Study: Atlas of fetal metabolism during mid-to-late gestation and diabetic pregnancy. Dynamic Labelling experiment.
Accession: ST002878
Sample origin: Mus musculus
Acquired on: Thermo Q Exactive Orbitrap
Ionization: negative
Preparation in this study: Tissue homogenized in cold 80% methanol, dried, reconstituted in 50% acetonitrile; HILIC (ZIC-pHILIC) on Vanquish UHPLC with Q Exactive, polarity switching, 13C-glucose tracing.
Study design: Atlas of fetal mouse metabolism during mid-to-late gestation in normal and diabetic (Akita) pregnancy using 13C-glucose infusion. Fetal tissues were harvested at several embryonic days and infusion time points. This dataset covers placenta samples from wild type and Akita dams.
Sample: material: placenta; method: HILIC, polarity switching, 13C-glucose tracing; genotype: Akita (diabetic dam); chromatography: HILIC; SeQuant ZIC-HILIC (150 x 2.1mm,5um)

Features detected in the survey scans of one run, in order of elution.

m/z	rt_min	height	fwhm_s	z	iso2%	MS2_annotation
94.979	1.01	1.2e6	13	-	-
865.499	1.52	2.3e6	10	1	30
817.500	1.52	4.7e5	10	1	-
819.515	1.52	3.9e5	10	-	-
841.499	1.52	3.6e5	10	-	-
283.263	1.57	4.1e7	10	1	2
303.232	1.57	1.3e7	10	1	-
281.248	1.57	1.2e7	10	1	-
327.232	1.57	9.1e6	10	1	-
485.281	1.57	8.5e6	13	1	5
885.547	1.57	3.0e6	13	1	-
311.168	1.57	1.8e6	13	1	4
325.183	1.57	1.8e6	13	1	-
834.526	1.57	1.5e6	13	1	22
265.147	1.57	1.3e6	13	-	-
305.248	1.57	1.1e6	10	-	-
339.198	1.57	1.1e6	13	1	-
810.526	1.57	9.4e5	13	-	-
329.247	1.57	9.3e5	10	-	-
331.263	1.57	8.9e5	10	-	-
390.194	1.57	8.5e5	10	-	-
465.302	1.57	7.8e5	13	1	-
297.152	1.57	7.3e5	13	-	-
786.527	1.57	6.8e5	10	-	-
291.124	1.57	4.0e5	10	-	-
248.079	1.57	2.3e5	13	-	-
255.232	1.63	5.8e7	12	1	1
227.201	1.63	3.4e7	12	1	-
279.232	1.63	1.2e7	12	1	-
447.133	1.63	2.1e6	12	-	-
199.169	1.63	1.3e6	12	-	-
253.216	1.63	1.2e6	12	-	-
269.248	1.63	1.1e6	12	-	-
392.210	1.63	8.5e5	12	1	-
241.216	1.63	8.3e5	12	-	-
408.205	1.63	7.1e5	12	-	-
277.216	1.63	6.0e5	12	-	-
297.242	1.63	5.5e5	12	-	-
376.215	1.63	5.4e5	12	-	-
406.189	1.63	5.3e5	12	-	-
269.211	1.63	5.0e5	12	-	-
213.185	1.63	4.8e5	12	-	-
271.227	1.63	3.9e5	12	-	-
339.227	1.63	3.8e5	15	-	-
299.258	1.63	2.9e5	10	-	-
424.200	1.63	2.6e5	12	-	-
772.523	1.63	2.3e5	15	1	-
619.287	1.68	1.7e6	9	1	-	LPI 20:4, C29H49O12P [M-H]-
697.289	1.68	1.1e6	9	-	-
171.138	1.68	9.4e5	12	1	-
599.318	1.68	9.1e5	9	-	-
746.510	1.68	7.9e5	12	1	-
762.505	1.68	5.6e5	12	-	-
790.536	1.68	5.2e5	12	-	-
766.536	1.68	5.0e5	12	1	-
722.510	1.68	4.8e5	12	-	-
564.342	1.68	3.4e5	12	-	-
185.153	1.68	3.1e5	15	-	-
157.122	1.73	3.9e6	12	1	-
866.552	1.73	8.6e5	20	1	-
208.133	1.73	4.4e5	14	-	-
155.106	1.73	4.1e5	15	-	-
698.555	1.73	2.9e5	11	1	-
659.476	1.73	2.7e5	8	-	-
280.263	1.78	5.0e8	11	1	2
278.248	1.78	6.5e7	11	1	5
254.248	1.78	2.2e7	14	1	1
282.279	1.78	1.4e7	11	1	2
292.227	1.78	9.9e6	11	1	-
296.258	1.78	8.4e6	11	1	-
294.243	1.78	4.2e6	11	1	-
205.159	1.78	3.4e6	11	1	-
143.106	1.78	2.9e6	11	-	-
308.295	1.78	2.6e6	11	1	-
842.552	1.78	1.9e6	24	1	-
324.253	1.78	1.4e6	11	1	-
242.175	1.78	1.4e6	11	-	-
818.553	1.78	1.2e6	24	1	-
70.066	1.78	1.2e6	11	-	-
361.200	1.78	1.2e6	8	-	-
186.112	1.78	9.5e5	11	-	-
321.043	1.78	7.4e5	11	-	-
524.276	1.78	7.4e5	11	-	-
310.310	1.78	7.0e5	11	-	-
462.297	1.78	6.4e5	11	-	-
308.259	1.78	6.0e5	11	-	-
308.222	1.78	5.2e5	14	-	-
199.006	1.78	5.2e5	8	-	-
464.313	1.78	4.1e5	11	-	-
290.212	1.78	3.7e5	11	-	-
223.027	1.78	2.9e5	15	-	-
210.149	1.78	2.8e5	14	-	-
211.133	1.78	2.7e5	11	-	-
355.166	1.78	2.6e5	15	-	-
386.181	1.78	2.5e5	11	-	-
298.274	1.78	2.4e5	18	-	-
323.233	1.78	2.4e5	14	-	-
187.006	1.82	6.8e6	8	1	-
226.216	1.82	1.7e6	11	-	-
276.233	1.82	1.6e6	11	1	-
480.308	1.82	1.6e6	11	1	-
436.282	1.82	1.4e6	11	-	-
312.253	1.82	1.3e6	14	1	-
314.269	1.82	1.2e6	11	-	-
310.238	1.82	1.2e6	14	1	-
170.117	1.82	1.2e6	20	-	-
129.091	1.82	1.1e6	11	-	-
452.277	1.82	9.1e5	11	-	-
500.276	1.82	5.3e5	11	-	-
391.284	1.82	3.8e5	8	-	-
792.537	1.82	3.1e5	24	1	-
148.951	1.82	2.9e5	11	-	-
156.101	1.82	2.7e5	21	-	-
869.571	1.82	2.3e5	20	-	-
763.558	1.87	1.8e6	21	1	11
514.282	1.87	9.3e5	11	-	-
870.583	1.87	9.3e5	24	1	24
846.583	1.87	7.1e5	24	1	25
820.567	1.87	7.0e5	24	1	22
198.185	1.87	6.2e5	11	-	-
229.155	1.87	6.0e5	9	-	-
761.542	1.87	5.9e5	18	1	-
377.268	1.87	5.6e5	11	-	-
628.323	1.87	5.3e5	9	-	-
417.154	1.87	5.1e5	11	-	-
165.039	1.87	4.4e5	14	-	-
616.469	1.87	2.9e5	18	1	-
405.263	1.87	2.8e5	11	-	-
894.583	1.87	2.6e5	24	-	-
107.049	1.87	2.3e5	20	-	-
584.355	1.92	1.2e7	12	1	-
437.266	1.92	4.2e6	12	1	-
580.323	1.92	2.0e6	9	-	-
582.339	1.92	1.9e6	12	-	-
435.250	1.92	1.8e6	9	-	-
604.323	1.92	1.7e6	12	-	-
328.248	1.92	1.2e6	12	-	-
463.282	1.92	7.9e5	12	-	-
182.045	1.92	7.2e5	9	-	-
240.123	1.92	4.2e5	9	-	-
364.225	1.92	3.7e5	12	-	-
794.552	1.92	3.4e5	24	1	-
556.323	1.97	1.4e7	12	1	6
409.235	1.97	6.0e6	12	1	-
202.107	1.97	5.5e6	9	-	-
407.279	1.97	3.1e6	12	1	-
115.075	1.97	2.1e6	12	-	-
112.984	1.97	9.6e5	12	-	-
431.216	1.97	4.6e5	12	-	-
172.990	2.02	6.6e6	13	-	-
172.097	2.02	3.8e6	13	-	-
135.044	2.02	3.1e6	13	1	-
121.028	2.07	1.5e7	10	-	-
178.050	2.07	4.9e6	16	-	-
186.112	2.07	4.3e6	13	-	-
117.054	2.07	3.1e6	10	-	-
192.065	2.07	2.3e6	13	-	-
201.123	2.07	1.2e6	13	-	-
216.123	2.07	9.6e5	19	-	-
115.039	2.07	8.6e5	13	-	-
134.060	2.07	6.0e5	16	-	-
144.044	2.07	5.3e5	10	-	-
242.139	2.07	4.6e5	10	-	-
201.112	2.07	2.6e5	13	-	-
74.023	2.07	2.6e5	13	-	-
166.053	2.13	3.8e6	253	-	-
228.931	2.18	3.5e5	66	-	-
188.985	2.29	5.1e5	10	-	-
210.007	2.29	4.1e5	26	1	-
148.999	2.29	2.8e5	13	-	-
134.046	2.40	2.5e5	26	-	-
121.039	2.67	3.7e5	17	1	-
204.065	2.73	6.8e5	27	1	-
125.034	2.79	2.6e5	34	1	-
212.001	2.90	5.3e6	17	1	4
89.023	3.01	7.5e5	10	-	-
130.049	3.01	2.6e5	43	-	-
190.071	3.01	2.5e5	43	-	-
160.060	3.01	2.5e5	53	1	-
218.102	3.07	3.2e6	63	1	1
166.017	3.12	1.7e6	26	1	4
90.026	3.18	1.1e6	10	-	-
92.033	3.23	6.9e6	10	-	-
111.018	3.28	2.3e6	16	1	-
181.049	3.28	2.0e6	23	1	-
196.027	3.28	2.8e5	29	-	-
164.070	3.39	2.3e6	35	-	-
89.018	3.39	3.9e5	26	-	-
89.023	3.50	2.5e8	16	1	4
87.007	3.50	1.1e6	22	1	25
103.039	3.50	9.5e5	82	1	-
71.012	3.50	2.3e5	26	-	-
89.023	3.56	2.7e8	22	1	4
92.033	3.56	5.6e7	22	1	1
90.026	3.56	2.0e7	22	1	2
187.041	3.56	1.8e7	22	1	7
190.051	3.56	6.2e6	22	1	3
186.044	3.56	4.6e6	22	1	55
189.054	3.56	1.5e6	22	1	30
193.061	3.56	4.7e5	22	-	-
